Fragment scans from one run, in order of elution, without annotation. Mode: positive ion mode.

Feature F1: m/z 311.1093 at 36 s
67.047;65 / 70.065;77 / 213.124;120 / 293.099;140 / 311.110;999

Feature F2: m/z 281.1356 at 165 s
99.904;52 / 101.946;51 / 135.080;50 / 281.135;999

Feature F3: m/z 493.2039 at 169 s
68.060;54 / 70.065;103 / 86.096;101 / 110.071;124 / 129.102;59 / 152.170;54 / 184.073;60 / 223.950;62 / 239.986;55 / 478.215;67 / 493.203;999

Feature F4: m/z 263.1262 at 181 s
131.085;70 / 245.118;124 / 263.125;999

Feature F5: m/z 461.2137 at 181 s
91.968;50 / 104.107;374 / 177.033;71 / 184.073;375 / 461.215;999

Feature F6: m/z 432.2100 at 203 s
56.994;63 / 70.065;76 / 78.057;72 / 86.097;114 / 432.206;999

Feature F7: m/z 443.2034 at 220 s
50.741;618 / 51.309;699 / 57.291;730 / 71.515;804 / 77.535;999 / 108.831;819 / 112.514;877 / 157.816;893

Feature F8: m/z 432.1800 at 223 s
91.054;824 / 157.101;865 / 184.072;807 / 199.110;814 / 282.108;999

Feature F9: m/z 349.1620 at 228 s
91.989;54 / 109.065;59 / 137.045;58 / 266.267;56 / 349.161;999

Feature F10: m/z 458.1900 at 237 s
51.446;84 / 51.570;87 / 66.474;107 / 68.488;105 / 70.380;92 / 76.695;115 / 89.572;125 / 99.256;110 / 100.506;94 / 163.989;122 / 192.508;127 / 233.396;125 / 458.185;999

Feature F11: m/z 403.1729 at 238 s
57.034;53 / 81.070;100 / 95.049;82 / 107.049;124 / 109.065;95 / 111.043;66 / 115.038;73 / 119.085;53 / 132.070;57 / 133.064;89 / 145.065;73 / 175.074;61 / 183.081;70 / 215.105;75 / 403.169;999

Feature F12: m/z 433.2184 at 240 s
54.972;49 / 81.070;66 / 91.054;65 / 105.940;56 / 116.077;60 / 193.041;66 / 236.856;64 / 296.067;83 / 386.165;64 / 426.651;64 / 433.222;999

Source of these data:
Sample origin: Mus musculus
Acquired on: Q Exactive
Preparation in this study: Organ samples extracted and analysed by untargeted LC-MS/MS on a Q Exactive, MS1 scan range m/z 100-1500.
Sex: female
Study: ABX 3D Mouse Plates 22-28
